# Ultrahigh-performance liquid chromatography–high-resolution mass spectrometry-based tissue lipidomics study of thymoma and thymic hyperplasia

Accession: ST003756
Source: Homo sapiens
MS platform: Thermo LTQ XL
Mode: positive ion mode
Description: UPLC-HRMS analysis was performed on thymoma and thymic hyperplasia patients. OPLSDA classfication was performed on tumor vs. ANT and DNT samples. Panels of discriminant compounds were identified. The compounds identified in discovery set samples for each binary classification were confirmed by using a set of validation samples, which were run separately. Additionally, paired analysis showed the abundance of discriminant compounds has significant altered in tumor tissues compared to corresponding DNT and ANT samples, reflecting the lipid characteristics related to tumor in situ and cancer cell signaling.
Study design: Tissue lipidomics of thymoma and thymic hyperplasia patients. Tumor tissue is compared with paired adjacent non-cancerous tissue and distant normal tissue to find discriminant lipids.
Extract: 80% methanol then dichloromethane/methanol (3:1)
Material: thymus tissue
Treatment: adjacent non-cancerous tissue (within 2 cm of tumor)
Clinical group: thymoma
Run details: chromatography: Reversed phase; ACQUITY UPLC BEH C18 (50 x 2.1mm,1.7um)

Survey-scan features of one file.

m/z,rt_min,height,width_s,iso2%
432.224,0.59,8.7e4,11,-
274.259,0.59,6.2e4,7,-
432.266,0.59,4.7e4,6,-
421.318,0.60,3.0e6,9,1
376.259,0.60,3.5e5,6,2
274.270,0.60,1.4e5,5,-
274.285,0.60,5.7e4,9,-
286.144,0.60,4.4e4,7,-
274.292,0.60,4.3e4,6,-
432.239,0.62,1.5e7,8,3
318.301,0.62,5.7e6,8,1
415.212,0.62,3.3e6,8,2
362.327,0.62,1.3e6,7,1
649.526,0.62,3.7e5,6,4
846.441,0.62,1.7e5,6,11
650.528,0.62,1.2e5,4,-
192.139,0.62,1.1e5,6,-
406.352,0.62,7.8e4,7,-
796.567,0.62,6.7e4,8,22
283.742,0.62,4.7e4,11,-
274.275,0.63,2.0e7,8,1
460.270,0.63,5.4e6,11,2
688.480,0.63,9.9e5,5,4
230.176,0.63,2.5e5,9,-
198.108,0.63,4.1e4,7,-
230.248,0.65,2.5e5,7,-
432.219,0.65,6.0e4,7,-
216.160,0.65,4.6e4,11,-
644.450,0.65,4.3e4,6,-
288.290,0.66,3.5e5,8,-
274.268,0.66,1.3e5,9,-
286.311,0.66,1.3e5,6,-
483.247,0.66,6.1e4,10,-
213.149,0.68,1.7e5,7,-
316.285,0.68,1.4e5,5,-
199.133,0.68,6.3e4,8,-
244.264,0.68,4.2e4,7,-
256.264,0.69,1.0e5,5,-
280.249,0.71,7.6e5,6,-
290.285,0.71,6.9e5,6,1
